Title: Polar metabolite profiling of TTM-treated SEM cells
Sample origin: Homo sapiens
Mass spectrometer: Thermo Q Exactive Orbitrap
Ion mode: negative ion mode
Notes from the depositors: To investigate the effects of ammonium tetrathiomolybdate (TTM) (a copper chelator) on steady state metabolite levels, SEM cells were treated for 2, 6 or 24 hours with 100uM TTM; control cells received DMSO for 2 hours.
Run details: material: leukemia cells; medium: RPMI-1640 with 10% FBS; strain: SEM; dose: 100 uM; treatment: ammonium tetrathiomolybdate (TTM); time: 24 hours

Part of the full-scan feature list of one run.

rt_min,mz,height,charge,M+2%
7.46,254.000,1.3e6,-,-
7.46,101.005,1.1e6,-,-
7.46,232.046,3.9e5,-,-
7.46,391.089,3.6e5,-,-
7.48,213.040,2.8e6,-,-
7.48,287.040,1.6e6,-,-
7.48,251.040,1.1e6,-,-
7.48,426.034,1.1e6,-,-
7.48,86.025,1.0e6,-,-
7.48,222.039,7.3e5,-,-
7.48,378.115,5.7e5,-,-
7.48,129.055,4.6e5,-,-
7.50,116.035,3.7e5,-,-
7.50,279.060,3.1e5,-,-
7.52,292.067,2.1e6,-,-
7.52,131.015,1.7e6,-,-
7.52,400.036,7.3e5,-,-
7.52,294.009,5.0e5,-,-
7.52,301.084,4.5e5,-,-
7.52,129.092,4.2e5,-,-
7.52,632.059,4.1e5,-,-
7.52,306.035,2.8e5,-,-
7.52,96.009,2.4e5,-,-
7.54,350.975,1.7e6,-,-
7.54,419.034,9.1e5,-,-
7.54,389.053,4.2e5,-,-
7.54,272.077,4.1e5,-,-
7.54,221.066,3.9e5,-,-
7.54,139.003,3.9e5,-,-
7.54,167.035,3.7e5,-,-
7.54,290.057,3.5e5,-,-
7.54,312.968,3.4e5,-,-
7.56,320.043,1.7e6,-,-
7.56,319.047,7.4e5,-,-
7.56,118.014,5.8e5,-,-
7.56,331.980,5.0e5,-,-
7.56,328.035,5.0e5,-,-
7.56,256.046,4.0e5,-,-
7.56,124.040,3.8e5,-,-
7.56,198.040,3.7e5,-,-
7.56,219.011,3.4e5,-,-
7.56,242.066,3.2e5,-,-
7.56,161.045,3.2e5,-,-
7.56,139.040,2.5e5,-,-
7.57,229.035,2.6e6,1,-
7.57,297.009,2.6e6,-,-
7.57,197.009,1.0e6,-,-
7.57,382.081,7.2e5,-,-
7.57,290.088,5.4e5,-,-
7.57,174.040,5.0e5,-,-
7.57,130.019,4.9e5,-,-
7.57,286.056,4.5e5,-,-
7.57,241.035,4.1e5,-,-
7.57,345.082,4.0e5,-,-
7.57,226.035,3.6e5,-,-
7.59,329.032,1.7e6,-,-
7.59,272.088,1.6e6,-,-
7.59,186.040,9.4e5,-,-
7.59,276.052,8.3e5,-,-
7.59,230.066,8.2e5,-,-
7.59,296.012,7.8e5,-,-
7.59,159.010,5.8e5,-,-
7.59,283.045,3.1e5,-,-
7.59,200.028,3.0e5,-,-
7.59,256.235,2.8e5,-,-
7.59,170.009,2.8e5,-,-
7.59,421.098,2.3e5,-,-
7.61,289.056,1.4e6,-,-
7.61,193.054,1.1e6,-,-
7.61,616.087,9.0e5,-,-
7.61,227.067,5.3e5,-,-
7.61,203.019,4.7e5,-,-
7.61,338.018,4.6e5,-,-
7.61,276.024,4.5e5,-,-
7.61,347.042,4.4e5,-,-
7.61,321.072,3.4e5,-,-
7.61,377.089,3.2e5,-,-
7.63,206.030,1.4e6,-,-
7.63,391.079,8.7e5,-,-
7.63,485.126,8.3e5,-,-
7.63,245.030,7.3e5,-,-
7.63,216.023,6.3e5,-,-
7.63,299.040,6.2e5,-,-
7.63,286.970,5.9e5,-,-
7.63,353.072,4.9e5,-,-
7.63,142.051,4.8e5,-,-
7.63,274.037,4.0e5,-,-
7.63,302.059,2.4e5,-,-
7.65,262.056,1.6e6,-,-
7.65,322.058,1.1e6,-,-
7.65,331.047,9.0e5,-,-
7.65,408.095,8.4e5,-,-
7.65,232.063,7.9e5,-,-
7.65,405.084,7.7e5,-,-
7.65,294.083,7.0e5,-,-
7.65,216.051,6.6e5,-,-
7.65,393.067,5.5e5,-,-
7.65,407.099,5.2e5,-,-
7.65,300.072,4.2e5,-,-
7.65,330.083,4.1e5,-,-
7.65,376.069,3.8e5,-,-
7.65,407.083,3.8e5,-,-
7.65,383.082,3.7e5,-,-
7.65,179.056,3.2e5,-,-
7.65,273.091,3.0e5,-,-
7.67,234.061,2.6e6,-,-
7.67,229.986,2.4e6,-,-
7.67,303.051,2.3e6,-,-
7.67,323.062,2.2e6,-,-
7.67,394.938,1.3e6,-,-
7.67,274.024,1.2e6,-,-
7.67,110.991,1.1e6,-,-
7.67,401.123,7.0e5,-,-
7.67,183.030,5.6e5,-,-
7.67,155.035,5.5e5,-,-
7.67,273.061,5.5e5,-,-
7.67,194.993,5.3e5,-,-
7.67,111.009,5.3e5,-,-
7.67,82.030,5.2e5,-,-
7.67,308.991,5.0e5,-,-
7.67,167.994,4.9e5,-,-
7.67,251.077,3.3e5,-,-
7.67,262.073,3.2e5,-,-
7.67,322.085,3.1e5,-,-
7.69,217.035,3.4e6,-,-
7.69,301.056,1.7e6,-,-
7.69,172.025,1.5e6,-,-
7.69,359.061,1.4e6,-,-
7.69,191.056,1.2e6,-,-
7.69,260.058,1.2e6,-,-
7.69,435.094,7.1e5,-,-
7.69,375.074,5.6e5,-,-
7.69,392.100,5.1e5,-,-
7.69,348.074,5.1e5,-,-
7.69,375.056,5.1e5,-,-
7.69,143.035,5.0e5,-,-
7.69,292.074,4.5e5,-,-
7.69,295.056,4.4e5,-,-
7.69,492.079,4.4e5,-,-
7.69,390.084,4.4e5,-,-
7.69,214.035,3.4e5,-,-
7.69,96.970,3.0e5,-,-
7.69,332.098,2.4e5,-,-
7.69,373.078,2.3e5,-,-
7.71,379.088,3.0e6,1,-
7.71,309.082,2.5e6,-,-
7.71,293.068,1.8e6,-,-
7.71,321.063,1.8e6,-,-
7.71,110.024,1.4e6,-,-
7.71,389.073,1.2e6,-,-
7.71,304.072,1.0e6,-,-
7.71,423.094,9.8e5,-,-
7.71,306.082,8.9e5,-,-
7.71,399.089,8.5e5,-,-
7.71,315.052,7.3e5,-,-
7.71,173.045,7.2e5,-,-
7.71,76.970,7.0e5,-,-
7.71,378.084,5.9e5,-,-
7.71,406.079,5.3e5,-,-
7.71,159.030,4.4e5,-,-
7.71,458.901,4.4e5,-,-
7.71,302.088,4.2e5,-,-
7.71,298.056,4.1e5,-,-
7.71,593.958,3.6e5,-,-
7.71,415.068,3.4e5,-,-
7.71,436.090,3.2e5,-,-
7.71,313.056,3.0e5,-,-
7.71,128.010,2.6e5,-,-
7.73,305.032,3.4e6,-,-
7.73,321.082,2.2e6,-,-
7.73,331.067,1.6e6,-,-
7.73,404.064,1.1e6,-,-
7.73,359.042,1.0e6,-,-
7.73,204.051,7.8e5,-,-
7.73,141.019,6.3e5,-,-
7.73,165.019,6.1e5,-,-
7.73,270.007,5.8e5,-,-
7.73,176.056,4.5e5,-,-
7.73,198.004,4.0e5,-,-
7.73,426.954,3.8e5,-,-
7.73,163.113,3.6e5,-,-
7.73,158.046,3.5e5,-,-
7.75,323.078,1.5e6,-,-
7.75,437.074,1.3e6,-,-
7.75,360.990,1.3e6,-,-
7.75,189.051,1.2e6,-,-
7.75,175.024,1.1e6,-,-
7.75,100.040,1.0e6,-,-
7.75,304.035,9.3e5,-,-
7.75,327.019,8.7e5,-,-
7.75,350.053,8.5e5,-,-
7.75,151.996,8.5e5,-,-
7.75,347.061,8.2e5,-,-
7.75,350.080,8.1e5,-,-
7.75,345.063,7.6e5,-,-
7.75,239.003,7.3e5,-,-
7.75,302.051,7.0e5,-,-
7.75,352.068,6.6e5,-,-
7.75,421.090,6.5e5,-,-
7.75,290.068,5.0e5,-,-
7.75,421.078,4.8e5,-,-
7.75,438.105,4.6e5,-,-
7.75,424.972,4.5e5,-,-
7.75,199.170,4.4e5,-,-
7.75,228.051,4.4e5,-,-
7.75,260.077,4.1e5,-,-
7.75,436.077,3.8e5,-,-
7.75,93.034,3.4e5,-,-
7.75,126.019,3.4e5,-,-
7.75,417.067,3.3e5,-,-
7.75,433.079,3.3e5,-,-
7.75,85.029,3.2e5,-,-
7.75,380.063,2.9e5,-,-
7.75,191.032,2.9e5,-,-
7.77,295.066,1.9e6,-,-
7.77,333.062,1.8e6,-,-
7.77,365.088,1.7e6,-,-
7.77,363.074,1.6e6,-,-
7.77,361.058,1.2e6,-,-
7.77,391.068,8.2e5,-,-
7.77,124.988,7.9e5,-,-
7.77,363.056,7.9e5,-,-
7.77,367.069,7.6e5,-,-
7.77,409.079,7.0e5,-,-
7.77,243.050,7.0e5,-,-
7.77,303.035,7.0e5,-,-
7.77,153.019,6.9e5,-,-
7.77,314.088,6.7e5,-,-
7.77,279.069,6.6e5,-,-
7.77,359.079,6.3e5,-,-
7.77,285.025,5.8e5,-,-
7.77,274.056,5.5e5,-,-
7.77,420.095,5.2e5,-,-
7.77,270.061,4.4e5,-,-
7.77,348.054,4.2e5,-,-
7.77,465.104,4.2e5,-,-
7.77,286.919,4.1e5,-,-
7.77,373.058,3.3e5,-,-
7.77,326.072,2.6e5,-,-
7.79,362.053,1.8e6,-,-
7.79,379.069,1.4e6,-,-
7.79,351.073,1.1e6,-,-
7.79,113.024,9.7e5,-,-
7.79,98.025,7.4e5,-,-
7.79,325.041,6.0e5,-,-
7.79,161.026,5.8e5,-,-
7.79,84.009,5.4e5,-,-
7.79,138.968,5.3e5,-,-
7.79,395.063,5.3e5,-,-
7.79,181.014,3.7e5,-,-
7.79,112.986,3.3e5,-,-
7.79,243.061,3.3e5,-,-
7.81,135.025,1.9e6,-,-
7.81,249.061,1.2e6,-,-
7.81,349.059,1.2e6,-,-
7.81,387.037,7.6e5,-,-
7.81,463.089,6.5e5,-,-
7.81,152.035,4.9e5,-,-
7.81,137.024,4.2e5,-,-
7.81,218.067,3.9e5,-,-
7.81,162.012,3.5e5,-,-
7.81,144.030,3.2e5,-,-
7.82,393.083,1.4e6,-,-
7.82,376.049,1.3e6,-,-
7.82,312.000,1.0e6,-,-
7.82,364.068,8.6e5,-,-
7.82,155.018,4.2e5,-,-
7.82,140.035,4.1e5,-,-
7.82,378.048,4.0e5,-,-
7.82,266.998,3.5e5,-,-
7.84,185.968,1.1e6,-,-
7.84,178.992,5.5e5,-,-
7.84,479.084,4.2e5,-,-
7.84,135.018,3.0e5,-,-
7.86,315.063,1.3e6,-,-
7.86,363.037,9.2e5,-,-
7.86,404.986,8.2e5,-,-
7.86,231.954,7.2e5,-,-
7.86,386.094,6.2e5,-,-
7.86,91.022,5.3e5,-,-
7.86,332.030,4.9e5,-,-
7.86,87.045,4.3e5,-,-
7.86,295.047,4.3e5,-,-
7.86,314.067,3.6e5,-,-
7.86,145.050,3.5e5,-,-
7.88,260.992,3.1e6,-,-
7.88,321.985,2.2e6,-,-
7.88,122.991,2.2e6,-,-
7.88,303.974,2.1e6,-,-
7.88,110.991,2.0e6,-,-
7.88,333.027,1.8e6,-,-
7.88,449.074,1.6e6,-,-
7.88,465.068,1.4e6,-,-
7.88,435.058,1.2e6,-,-
7.88,399.023,1.2e6,-,-
7.88,365.053,1.2e6,-,-
7.88,173.026,7.9e5,-,-
7.88,247.026,7.5e5,-,-
7.88,388.984,7.4e5,-,-
7.88,103.006,7.1e5,-,-
7.88,236.077,5.7e5,-,-
7.88,377.072,5.7e5,-,-
7.88,212.056,4.9e5,-,-
7.88,247.063,4.6e5,-,-
7.88,364.057,4.5e5,-,-
7.88,96.977,4.5e5,-,-
7.88,118.004,4.2e5,-,-
7.88,467.084,4.0e5,-,-
7.88,309.072,3.8e5,-,-
7.88,458.115,3.2e5,-,-
7.90,232.051,8.5e5,-,-
7.90,123.009,4.1e5,-,-
7.92,291.052,3.5e6,-,-
7.92,446.990,2.0e6,-,-
7.92,372.073,1.3e6,-,-
7.92,457.029,1.3e6,-,-
7.92,353.053,1.1e6,-,-
7.92,351.002,6.8e5,-,-
7.92,387.066,6.4e5,-,-
7.92,166.998,4.6e5,-,-
7.94,345.074,2.5e6,-,-
7.94,109.040,1.7e6,-,-
7.94,121.040,6.2e5,-,-
7.96,375.085,1.8e6,-,-
7.96,293.068,1.4e6,-,-
7.96,262.061,1.3e6,-,-
7.96,157.062,1.3e6,-,-
7.96,264.072,6.8e5,-,-
7.96,203.036,6.4e5,-,-
7.98,371.028,3.2e6,-,-
7.98,418.995,2.2e6,-,-
7.98,153.030,1.5e6,-,-
7.98,429.034,1.5e6,-,-
7.98,219.175,1.2e6,-,-
7.98,515.033,1.1e6,-,-
7.98,80.965,1.1e6,-,-
7.98,409.098,1.0e6,-,-
7.98,166.032,7.1e5,-,-
7.98,202.048,6.2e5,-,-
7.98,83.014,3.8e5,-,-
8.00,487.039,3.4e6,-,-
8.00,353.018,1.3e6,-,-
8.00,115.040,9.8e5,-,-
8.02,105.008,1.8e6,-,-
8.04,135.020,3.5e6,-,-
8.04,134.987,3.0e6,-,-
8.04,337.088,1.7e6,-,-
8.04,489.054,1.7e6,-,-
8.04,204.015,9.9e5,-,-
8.05,461.059,3.0e6,-,-
8.05,229.976,2.6e6,-,-
8.05,351.054,2.2e6,-,-
8.05,421.011,1.6e6,-,-
8.05,401.039,1.4e6,-,-
8.07,164.031,1.0e6,-,-
8.07,91.730,8.9e5,-,-
8.09,321.044,2.1e6,-,-
8.09,342.021,1.8e6,-,-
8.09,309.023,1.4e6,-,-
8.09,101.004,1.3e6,-,-
8.09,344.036,7.3e5,-,-
8.11,309.081,1.9e6,-,-
8.13,72.993,1.7e6,-,-
8.13,266.030,1.3e6,-,-
8.15,316.990,3.2e6,-,-
8.17,291.083,3.4e6,-,-
8.17,320.997,2.7e6,-,-
8.17,244.046,2.6e6,-,-
8.17,145.014,1.9e6,-,-
8.17,202.035,1.6e6,-,-
8.21,135.073,3.0e6,-,-
8.21,134.988,2.7e6,-,-
8.21,206.067,1.0e6,-,-
8.23,118.014,2.2e6,-,-
8.23,351.093,1.0e6,-,-
8.23,249.024,7.3e5,-,-
8.25,262.056,1.2e6,-,-
8.25,192.988,1.2e6,-,-
8.25,177.040,8.3e5,-,-
8.25,194.045,7.8e5,-,-
8.25,213.040,7.8e5,-,-
8.26,309.081,2.2e6,-,-
8.26,362.992,1.0e6,-,-
8.26,213.981,9.3e5,-,-
8.26,393.066,7.3e5,-,-
8.28,393.078,1.9e6,-,-
8.28,161.026,1.2e6,-,-
8.28,351.002,1.1e6,-,-
8.28,295.056,9.9e5,-,-
8.28,377.033,7.8e5,-,-
8.30,362.041,2.7e6,-,-
8.30,586.991,2.5e6,-,-
8.30,305.031,2.1e6,-,-
8.30,426.936,1.9e6,-,-
8.30,307.988,1.7e6,-,-
8.30,369.013,1.6e6,-,-
8.30,189.051,1.6e6,-,-
8.30,397.963,1.5e6,-,-
8.30,183.006,1.5e6,-,-
8.30,396.971,1.4e6,-,-
